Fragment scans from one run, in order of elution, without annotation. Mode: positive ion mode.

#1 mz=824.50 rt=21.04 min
M/Z | 184.0728 | 309.2784 | 566.5200 | 803.5023 | 804.5482 | 805.0460 | 806.5627 | 810.5453 | 811.5287 | 812.5299 | 813.5443 | 814.5415 | 816.5667 | 821.4998
Height | 4565 | 6353 | 3286 | 5679 | 5166 | 4099 | 3611 | 7031 | 10000 | 4053 | 4954 | 5605 | 4482 | 3240

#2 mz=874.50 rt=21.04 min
M/Z | 599.5060 | 600.5076 | 852.5413 | 855.5388 | 856.5612 | 857.5521 | 859.5326 | 861.5066 | 862.0322 | 870.5577 | 871.0748 | 871.4098 | 871.5825 | 872.5657
Height | 10000 | 5273 | 1813 | 4084 | 2444 | 3240 | 5254 | 1821 | 1814 | 4866 | 1941 | 2057 | 4990 | 3088

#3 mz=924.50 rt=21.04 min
M/Z | 900.5547 | 905.5559 | 907.5731 | 908.2432 | 909.5347 | 910.5666 | 913.5366 | 914.5645 | 915.6005 | 919.4692 | 919.5732 | 920.4448 | 921.4890 | 922.6343
Height | 5864 | 6226 | 10000 | 5215 | 6724 | 5908 | 7725 | 5928 | 5244 | 5767 | 7251 | 7754 | 6431 | 7427

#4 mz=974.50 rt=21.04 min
M/Z | 499.2801 | 527.3015 | 529.2708 | 952.6137 | 953.5292 | 955.6063 | 958.6196 | 963.5570 | 964.7183 | 965.6247 | 967.5895 | 967.6806 | 969.6457 | 972.6491
Height | 5259 | 7012 | 5825 | 5308 | 5317 | 5859 | 6748 | 6064 | 10000 | 5527 | 5366 | 5732 | 8057 | 6255

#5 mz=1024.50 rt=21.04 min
M/Z | 517.2961 | 547.3405 | 549.3620 | 567.2805 | 595.3233 | 1001.6129 | 1005.6246 | 1006.6693 | 1009.6303 | 1013.6277 | 1015.6513 | 1017.6418 | 1018.6915 | 1022.6360
Height | 6548 | 7651 | 8418 | 9629 | 7173 | 6304 | 6885 | 7529 | 6714 | 6953 | 6514 | 8760 | 7939 | 10000

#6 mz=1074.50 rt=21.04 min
M/Z | 567.2914 | 613.3361 | 615.3497 | 1051.6844 | 1052.6857 | 1057.6619 | 1061.6879 | 1062.6876 | 1063.5966 | 1063.7021 | 1064.7314 | 1065.8087 | 1069.6724 | 1072.6388
Height | 5537 | 5366 | 4751 | 10000 | 4902 | 8223 | 7910 | 8242 | 4446 | 4448 | 6768 | 4617 | 6274 | 4790

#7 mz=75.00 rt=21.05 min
M/Z | 51.0222 | 53.0031 | 53.0380 | 55.0547 | 58.8704 | 59.0500 | 60.0458 | 60.0780 | 61.0294 | 65.0402 | 69.0456 | 70.0649 | 72.0810
Height | 577 | 1533 | 967 | 557 | 453 | 10000 | 804 | 478 | 1552 | 477 | 1068 | 404 | 548

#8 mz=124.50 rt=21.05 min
M/Z | 58.0667 | 59.0502 | 59.0731 | 65.0397 | 72.0823 | 73.0649 | 77.0398 | 79.0557 | 91.0531 | 108.0794 | 114.0887 | 118.0865 | 121.0285 | 122.0946
Height | 4109 | 10000 | 2103 | 5425 | 3276 | 4802 | 3474 | 2257 | 3960 | 3149 | 2556 | 9634 | 4717 | 2861

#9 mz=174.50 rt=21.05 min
M/Z | 59.0480 | 73.0639 | 79.0539 | 91.0542 | 102.0882 | 121.0262 | 133.0649 | 135.0457 | 135.1018 | 149.0228 | 158.0990 | 158.1543 | 163.0401 | 163.1214
Height | 1166 | 1992 | 1293 | 1520 | 1708 | 1299 | 1252 | 1746 | 2444 | 4797 | 1921 | 10000 | 1298 | 1356

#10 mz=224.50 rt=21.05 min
M/Z | 91.0540 | 117.0710 | 119.0856 | 129.0697 | 145.1014 | 149.0243 | 155.0795 | 158.0311 | 165.0782 | 177.1283 | 205.1608 | 206.1650 | 219.1778 | 220.1867
Height | 1359 | 1493 | 1570 | 1721 | 1595 | 7842 | 1622 | 1346 | 1368 | 1476 | 10000 | 1963 | 1669 | 2310

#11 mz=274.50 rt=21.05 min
M/Z | 149.0241 | 150.0271 | 205.0870 | 256.3032 | 270.2784
Height | 10000 | 1229 | 732 | 439 | 496

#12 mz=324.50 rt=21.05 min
M/Z | 91.0557 | 121.1008 | 133.0990 | 135.1177 | 139.0024 | 147.0802 | 151.1013 | 199.1679 | 253.2164 | 277.2226 | 295.2307 | 304.2996 | 310.2384 | 311.2462
Height | 3938 | 3545 | 4089 | 3870 | 4810 | 5205 | 5874 | 4014 | 5640 | 6611 | 3865 | 10000 | 4141 | 4348

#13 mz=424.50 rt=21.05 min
M/Z | 185.0807 | 333.2755 | 357.2779 | 375.2910 | 377.3203 | 387.3225 | 401.3193 | 403.3231 | 405.3343 | 413.2234 | 413.3047 | 415.2828 | 419.3158 | 421.3352
Height | 4341 | 3477 | 6064 | 6304 | 3501 | 5649 | 4436 | 4031 | 6396 | 4265 | 8618 | 10000 | 4756 | 4944

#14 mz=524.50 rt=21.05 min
M/Z | 475.3773 | 491.3713 | 493.3848 | 501.3907 | 503.3123 | 505.3266 | 506.3296 | 507.3524 | 509.3746 | 511.3934 | 513.3529 | 515.3670 | 517.3845 | 519.3989
Height | 5723 | 4961 | 6577 | 9038 | 9766 | 10000 | 5015 | 6611 | 8057 | 4338 | 5806 | 5693 | 4622 | 7241

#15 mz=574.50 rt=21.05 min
M/Z | 550.6287 | 551.3599 | 551.6329 | 553.3351 | 555.3499 | 557.3733 | 558.3722 | 559.3939 | 559.4690 | 561.4101 | 562.4241 | 569.3045 | 570.4617 | 571.3372
Height | 6917 | 6429 | 4825 | 3921 | 4959 | 10000 | 4989 | 9792 | 4723 | 4263 | 5427 | 4242 | 4370 | 5953

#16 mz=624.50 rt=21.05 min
M/Z | 355.0673 | 601.3896 | 603.4090 | 605.4266 | 607.4363 | 610.1811 | 611.1847 | 611.3271 | 613.3220 | 614.4766 | 615.4586 | 619.4670 | 620.4373 | 621.4147
Height | 5000 | 4241 | 4631 | 5049 | 4048 | 6851 | 4768 | 5327 | 4104 | 10000 | 7817 | 7949 | 3909 | 4573

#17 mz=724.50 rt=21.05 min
M/Z | 184.0736 | 185.0771 | 503.3037 | 680.4442 | 701.5610 | 702.5556 | 703.5607 | 704.5637 | 705.5518 | 711.4819 | 713.4984 | 714.5067 | 715.4754 | 716.4811
Height | 7505 | 608 | 645 | 986 | 10000 | 7725 | 2822 | 668 | 548 | 804 | 1603 | 1060 | 532 | 602

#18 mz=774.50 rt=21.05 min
M/Z | 184.0745 | 309.2785 | 751.5651 | 752.5072 | 753.4660 | 756.5109 | 758.2160 | 759.5546 | 760.5103 | 761.5633 | 764.5408 | 767.4902 | 768.4916 | 769.5059
Height | 4329 | 2581 | 2959 | 4890 | 2788 | 2092 | 2932 | 1886 | 2664 | 3328 | 1998 | 10000 | 6113 | 3997

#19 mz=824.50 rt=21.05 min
M/Z | 184.0729 | 309.2800 | 801.5828 | 804.5455 | 805.0414 | 809.5533 | 810.5600 | 811.5167 | 812.5326 | 813.5623 | 814.5726 | 815.6805 | 817.5266 | 818.5823
Height | 4709 | 6880 | 5327 | 6919 | 5493 | 4858 | 5918 | 9590 | 6240 | 10000 | 4158 | 4329 | 4082 | 5698

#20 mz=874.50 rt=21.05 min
M/Z | 599.4991 | 600.4996 | 854.5620 | 855.5432 | 856.5405 | 857.5412 | 859.5340 | 860.5287 | 861.5217 | 866.5382 | 869.4786 | 870.5665 | 871.5489 | 872.5693
Height | 10000 | 4653 | 2642 | 4863 | 3660 | 3662 | 5532 | 2725 | 2217 | 3354 | 2032 | 4456 | 3760 | 2167

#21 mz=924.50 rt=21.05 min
M/Z | 513.2932 | 531.2729 | 543.2808 | 901.5710 | 903.5623 | 906.2488 | 907.5613 | 912.4716 | 913.5333 | 914.5068 | 914.6010 | 918.6078 | 919.4752 | 921.5629
Height | 7515 | 8433 | 9761 | 9419 | 7808 | 7856 | 8677 | 10000 | 8154 | 8721 | 9463 | 7393 | 8711 | 7935

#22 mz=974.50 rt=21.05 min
M/Z | 525.2885 | 527.3091 | 531.3516 | 541.2769 | 571.3265 | 955.5898 | 957.5513 | 958.5411 | 961.6136 | 963.6089 | 964.6820 | 965.6793 | 967.6227 | 968.6089
Height | 4727 | 5620 | 4448 | 4485 | 5122 | 9658 | 5850 | 5293 | 4509 | 6914 | 6392 | 4263 | 10000 | 5068

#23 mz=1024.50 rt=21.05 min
M/Z | 543.2773 | 545.3152 | 547.3429 | 553.3297 | 567.2871 | 569.3124 | 572.3418 | 1003.6254 | 1004.6351 | 1005.5881 | 1009.6691 | 1010.6931 | 1011.5908 | 1015.6079
Height | 7822 | 5024 | 5278 | 5073 | 6797 | 6699 | 5020 | 10000 | 9048 | 9521 | 5898 | 5391 | 6841 | 6226

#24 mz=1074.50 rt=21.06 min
M/Z | 585.3070 | 613.3115 | 1050.7114 | 1051.5631 | 1052.7164 | 1053.6740 | 1055.6898 | 1061.6531 | 1063.7002 | 1065.7023 | 1066.5792 | 1067.6669 | 1068.6609 | 1069.6746
Height | 7173 | 7661 | 5830 | 8799 | 7212 | 10000 | 5596 | 6240 | 9087 | 6865 | 9482 | 7480 | 7485 | 7275

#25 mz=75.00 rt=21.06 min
M/Z | 52.0319 | 53.0021 | 55.0539 | 58.0624 | 59.0490 | 60.0474 | 61.0298 | 65.0386 | 69.0435 | 70.0657 | 72.0791
Height | 476 | 1896 | 699 | 517 | 10000 | 1049 | 1254 | 462 | 2487 | 573 | 534

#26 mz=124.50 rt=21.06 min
M/Z | 55.0538 | 58.0648 | 59.0483 | 59.0712 | 65.0378 | 72.0792 | 73.0631 | 79.0519 | 93.0576 | 107.0695 | 108.0775 | 118.0842 | 121.0278 | 122.0939
Height | 2172 | 3213 | 10000 | 2371 | 4810 | 2198 | 5093 | 2112 | 2949 | 2732 | 4485 | 7163 | 3140 | 2915

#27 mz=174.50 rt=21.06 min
M/Z | 59.0483 | 73.0627 | 102.0908 | 115.0538 | 121.0286 | 135.1010 | 145.0968 | 149.0222 | 152.1426 | 158.0959 | 158.1525 | 159.1575 | 162.1032 | 163.0366
Height | 1174 | 1688 | 1677 | 1182 | 1142 | 2288 | 1562 | 5181 | 1281 | 1299 | 10000 | 1119 | 1182 | 1127

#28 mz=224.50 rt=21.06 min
M/Z | 93.0710 | 95.0855 | 107.0842 | 119.0872 | 129.0684 | 149.0237 | 159.0672 | 161.1365 | 205.1597 | 206.1658 | 207.1759 | 217.1097 | 219.1766 | 220.1847
Height | 1722 | 1677 | 2108 | 2247 | 1783 | 10000 | 2920 | 1893 | 9028 | 2080 | 1868 | 2114 | 1885 | 3215

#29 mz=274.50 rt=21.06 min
M/Z | 121.0284 | 149.0234 | 150.0273 | 205.0853 | 270.2808
Height | 410 | 10000 | 889 | 681 | 477

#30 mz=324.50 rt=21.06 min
M/Z | 112.8962 | 133.0979 | 139.0011 | 147.0799 | 151.0951 | 157.0113 | 277.2155 | 301.1445 | 304.2974 | 305.2497 | 305.3024 | 309.2446 | 311.2436 | 319.2710
Height | 5786 | 5962 | 8970 | 7466 | 8271 | 6929 | 7676 | 5825 | 10000 | 5605 | 4639 | 8960 | 5654 | 4724

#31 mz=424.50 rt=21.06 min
M/Z | 185.0806 | 273.0683 | 357.2787 | 375.2936 | 377.3066 | 387.3175 | 401.3195 | 403.3143 | 405.3289 | 413.2248 | 413.3058 | 415.2803 | 419.3173 | 421.3448
Height | 3733 | 3806 | 6929 | 6577 | 3677 | 4648 | 3645 | 4255 | 6758 | 5186 | 7236 | 10000 | 4062 | 3906

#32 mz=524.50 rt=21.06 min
M/Z | 475.3789 | 491.3696 | 493.3852 | 501.3931 | 503.3152 | 505.3273 | 506.3315 | 507.3534 | 509.3739 | 511.3914 | 513.3546 | 515.3678 | 517.3835 | 519.4012
Height | 4849 | 4614 | 5967 | 7690 | 10000 | 8921 | 4116 | 6152 | 6006 | 4436 | 6021 | 6362 | 4202 | 7178

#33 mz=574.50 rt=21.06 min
M/Z | 550.6262 | 551.3571 | 553.3305 | 555.3490 | 557.3667 | 558.3705 | 559.3890 | 559.4635 | 560.3938 | 561.3855 | 562.4185 | 569.3029 | 570.4553 | 571.3315
Height | 6050 | 4089 | 3271 | 4365 | 9165 | 3445 | 10000 | 4121 | 4106 | 3315 | 4448 | 3892 | 3650 | 4326

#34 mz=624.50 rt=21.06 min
M/Z | 355.0665 | 601.3824 | 603.4052 | 605.4266 | 607.4366 | 610.1822 | 611.1820 | 611.3386 | 613.3251 | 614.4813 | 615.4501 | 617.4514 | 619.4763 | 621.4123
Height | 3958 | 3435 | 4829 | 5015 | 3772 | 6602 | 5024 | 4292 | 4399 | 10000 | 7520 | 4609 | 4263 | 3564

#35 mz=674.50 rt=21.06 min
M/Z | 184.0748 | 459.2809 | 651.4263 | 653.4376 | 654.4415 | 655.4111 | 657.4294 | 658.5088 | 659.3810 | 659.5102 | 661.4120 | 663.4343 | 664.4454 | 665.4264
Height | 10000 | 1807 | 1720 | 2871 | 1650 | 1790 | 1241 | 6616 | 1112 | 2722 | 1815 | 3208 | 1240 | 1954

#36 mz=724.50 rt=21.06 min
M/Z | 184.0744 | 185.0763 | 664.4704 | 680.4462 | 701.4120 | 701.5607 | 702.5574 | 703.4108 | 703.5620 | 704.5500 | 711.4833 | 713.5011 | 714.4998 | 722.5004
Height | 7393 | 782 | 552 | 995 | 632 | 10000 | 6650 | 525 | 2367 | 809 | 476 | 1625 | 1019 | 518

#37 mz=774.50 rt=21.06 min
M/Z | 184.0742 | 309.2807 | 751.5425 | 752.5058 | 757.5306 | 758.2317 | 758.5677 | 760.5109 | 767.4949 | 768.4951 | 769.4963 | 770.5243 | 771.5171 | 772.5491
Height | 4761 | 3591 | 3945 | 3870 | 2781 | 2664 | 4141 | 3027 | 10000 | 7534 | 3123 | 2646 | 4668 | 3562

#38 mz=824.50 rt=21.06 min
M/Z | 184.0712 | 309.2765 | 568.5247 | 801.5673 | 804.5305 | 810.5767 | 811.5137 | 812.5404 | 813.5580 | 814.5677 | 815.5875 | 816.5644 | 817.5897 | 822.5572
Height | 4727 | 6704 | 5483 | 4473 | 5957 | 4504 | 6885 | 10000 | 4504 | 5825 | 5093 | 5249 | 6826 | 4116

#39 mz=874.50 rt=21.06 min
M/Z | 599.5090 | 600.5101 | 850.5403 | 855.5445 | 856.5731 | 859.5472 | 861.5282 | 862.5695 | 864.5099 | 867.5546 | 869.4902 | 869.5591 | 870.5720 | 871.5574
Height | 10000 | 6646 | 3308 | 3401 | 3630 | 6167 | 4751 | 6011 | 3647 | 4011 | 4182 | 4478 | 4783 | 3740

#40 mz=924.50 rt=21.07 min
M/Z | 541.2672 | 905.5342 | 906.6232 | 907.5033 | 909.6010 | 911.5358 | 912.9128 | 913.4698 | 914.0256 | 914.5845 | 917.5916 | 919.4680 | 919.6005 | 921.4697
Height | 5464 | 5049 | 5439 | 5332 | 4761 | 5337 | 5166 | 5063 | 6924 | 10000 | 8652 | 5649 | 5356 | 6260

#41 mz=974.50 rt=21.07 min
M/Z | 513.3101 | 515.2645 | 525.2947 | 527.3135 | 529.2796 | 532.3427 | 922.9849 | 959.5585 | 963.6053 | 964.7079 | 966.6687 | 967.6614 | 969.6733 | 972.6622
Height | 4458 | 4199 | 4412 | 4258 | 6299 | 3708 | 4368 | 7100 | 5713 | 10000 | 4136 | 4387 | 5127 | 5269

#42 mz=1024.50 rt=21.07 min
M/Z | 527.3097 | 569.3159 | 585.3054 | 607.2495 | 1001.5246 | 1002.5704 | 1004.5956 | 1005.5695 | 1007.5691 | 1009.6245 | 1010.6273 | 1015.5281 | 1020.6265 | 1022.3698
Height | 6909 | 6855 | 5757 | 4780 | 6426 | 5815 | 6768 | 6011 | 10000 | 4939 | 8018 | 6025 | 4951 | 4934

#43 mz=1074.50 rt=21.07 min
M/Z | 587.3091 | 597.3519 | 609.3062 | 611.3162 | 1050.6592 | 1051.4545 | 1051.6283 | 1054.5618 | 1058.6779 | 1059.6631 | 1060.6099 | 1061.6407 | 1065.6654 | 1067.6342
Height | 8931 | 6133 | 5933 | 6211 | 6704 | 7773 | 6333 | 5811 | 7773 | 5996 | 10000 | 8945 | 7842 | 8960

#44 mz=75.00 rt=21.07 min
M/Z | 53.0011 | 53.0380 | 55.0547 | 58.0320 | 59.0485 | 60.0457 | 61.0303 | 69.0443 | 70.0640
Height | 1476 | 757 | 402 | 419 | 10000 | 1004 | 1033 | 946 | 652

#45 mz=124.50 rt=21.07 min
M/Z | 58.0648 | 59.0483 | 59.0721 | 65.0377 | 72.0816 | 73.0641 | 77.0370 | 91.0542 | 93.0570 | 108.0793 | 114.0914 | 118.0847 | 121.0268 | 122.0937
Height | 3052 | 10000 | 1572 | 5210 | 1708 | 4219 | 3215 | 1920 | 2756 | 1986 | 1814 | 6987 | 4163 | 2389

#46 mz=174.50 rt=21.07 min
M/Z | 59.0499 | 73.0657 | 91.0551 | 102.0911 | 105.0710 | 117.0627 | 130.0653 | 135.0425 | 135.1056 | 149.0228 | 152.1447 | 158.1013 | 158.1547 | 159.1582
Height | 1271 | 1569 | 1215 | 1327 | 1207 | 1489 | 1283 | 1770 | 1627 | 3015 | 1235 | 1718 | 10000 | 1486

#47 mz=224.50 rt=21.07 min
M/Z | 81.0680 | 91.0525 | 119.0833 | 121.0274 | 133.1005 | 145.1018 | 149.0238 | 159.0662 | 205.1596 | 207.1701 | 209.1545 | 217.1049 | 219.1742 | 220.1834
Height | 1890 | 1769 | 2020 | 1797 | 1982 | 1842 | 10000 | 2078 | 8721 | 1720 | 1726 | 2324 | 2546 | 3916

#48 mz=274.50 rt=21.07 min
M/Z | 149.0223 | 150.0251 | 205.0847 | 256.2973
Height | 10000 | 826 | 562 | 449

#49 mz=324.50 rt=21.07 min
M/Z | 81.0693 | 133.0940 | 139.0011 | 147.0773 | 151.0992 | 157.0117 | 199.1661 | 235.1643 | 277.2120 | 301.1387 | 304.2961 | 305.1285 | 305.2461 | 317.1161
Height | 4341 | 4998 | 9888 | 5913 | 7334 | 6709 | 4404 | 4336 | 7939 | 5596 | 10000 | 5176 | 5771 | 4978

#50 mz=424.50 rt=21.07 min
M/Z | 273.0658 | 357.2764 | 375.2897 | 385.3062 | 387.3217 | 389.3292 | 401.3136 | 403.3177 | 405.3360 | 413.2242 | 413.3027 | 415.2823 | 419.3169 | 421.3375
Height | 4487 | 5581 | 6802 | 3438 | 4197 | 3335 | 5024 | 6421 | 6572 | 6777 | 6382 | 10000 | 4810 | 3728

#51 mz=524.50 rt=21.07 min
M/Z | 475.3781 | 491.3714 | 493.3869 | 501.3888 | 503.3120 | 504.3185 | 505.3264 | 507.3541 | 509.3755 | 513.3538 | 515.3683 | 517.3803 | 519.4006 | 520.4072
Height | 4600 | 4473 | 5977 | 8247 | 10000 | 4031 | 8838 | 6875 | 7456 | 5361 | 7178 | 4473 | 8540 | 3794

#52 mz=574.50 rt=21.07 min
M/Z | 550.6246 | 551.3519 | 551.6274 | 553.3280 | 555.3483 | 557.3668 | 558.3707 | 559.3921 | 559.4631 | 560.4026 | 561.4062 | 562.4165 | 570.4506 | 571.3304
Height | 8096 | 5092 | 3829 | 5626 | 5199 | 9751 | 4509 | 10000 | 4952 | 4908 | 4618 | 4799 | 4376 | 6762

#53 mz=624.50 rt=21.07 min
M/Z | 355.0693 | 601.3936 | 603.4142 | 605.4284 | 610.1874 | 611.1873 | 611.3256 | 613.3306 | 613.4311 | 614.4872 | 615.4697 | 617.4576 | 619.4708 | 620.4431
Height | 4475 | 4041 | 6367 | 6313 | 7266 | 4729 | 7217 | 6235 | 4866 | 10000 | 8193 | 5005 | 7744 | 4092

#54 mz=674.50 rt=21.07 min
M/Z | 184.0742 | 459.2815 | 653.4276 | 655.4174 | 657.3870 | 658.5106 | 659.3962 | 659.5177 | 661.4094 | 663.4305 | 664.4513 | 665.4329 | 669.4056 | 671.4215
Height | 10000 | 1805 | 2827 | 1842 | 2186 | 6328 | 1820 | 2849 | 2183 | 3779 | 1835 | 2399 | 1477 | 1633

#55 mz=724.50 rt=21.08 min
M/Z | 184.0722 | 185.0746 | 503.3005 | 680.4355 | 681.4365 | 701.4020 | 701.5573 | 702.5546 | 703.5616 | 704.5594 | 709.4368 | 711.4836 | 713.4971 | 714.4979
Height | 7300 | 654 | 605 | 1372 | 559 | 610 | 10000 | 6846 | 2686 | 1246 | 609 | 1020 | 1942 | 847

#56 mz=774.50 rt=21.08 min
M/Z | 184.0723 | 752.4905 | 758.2136 | 758.5596 | 759.5637 | 760.2195 | 760.5322 | 761.5529 | 763.4570 | 764.5481 | 767.4915 | 768.4899 | 769.4896 | 771.4932
Height | 5923 | 3594 | 4963 | 4873 | 4089 | 3547 | 8882 | 3801 | 3557 | 3916 | 10000 | 7852 | 3628 | 5093

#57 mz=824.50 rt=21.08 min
M/Z | 184.0720 | 309.2772 | 566.5259 | 800.6017 | 801.5843 | 803.5181 | 804.5241 | 805.0281 | 805.5467 | 810.5372 | 811.5087 | 814.5474 | 815.6908 | 818.5168
Height | 5366 | 7886 | 4692 | 5088 | 4448 | 4634 | 7212 | 5396 | 9014 | 5693 | 10000 | 5820 | 4763 | 4578

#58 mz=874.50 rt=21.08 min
M/Z | 599.4982 | 600.5108 | 623.5157 | 854.5778 | 855.5426 | 856.5636 | 859.5593 | 861.5598 | 862.5702 | 865.5203 | 869.5721 | 870.5538 | 871.0786 | 871.5710
Height | 10000 | 4897 | 3250 | 3237 | 8838 | 4695 | 8027 | 3335 | 3328 | 3330 | 6934 | 7603 | 3914 | 5806

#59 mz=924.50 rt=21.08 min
M/Z | 901.5613 | 903.5150 | 905.5466 | 907.5536 | 908.2655 | 912.6009 | 913.5409 | 914.6030 | 915.1060 | 916.6039 | 919.4857 | 921.5139 | 922.0048 | 922.6642
Height | 4775 | 4641 | 10000 | 5225 | 5776 | 5796 | 4382 | 7222 | 7349 | 5493 | 4404 | 6953 | 4692 | 7510

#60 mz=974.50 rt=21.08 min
M/Z | 499.2796 | 503.3233 | 505.3258 | 527.3164 | 531.3331 | 541.2729 | 953.5979 | 963.5944 | 964.7054 | 965.4987 | 965.6903 | 965.8970 | 966.5414 | 970.6540
Height | 7183 | 6514 | 6270 | 6304 | 7070 | 7007 | 6353 | 6538 | 10000 | 5415 | 5420 | 6060 | 5391 | 5566

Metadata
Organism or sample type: Homo sapiens
Mass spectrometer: TripleTOF 5600+
Method: SWATH positive mode
Clinical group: NASH with hepatocellular carcinoma
Material: serum
Project: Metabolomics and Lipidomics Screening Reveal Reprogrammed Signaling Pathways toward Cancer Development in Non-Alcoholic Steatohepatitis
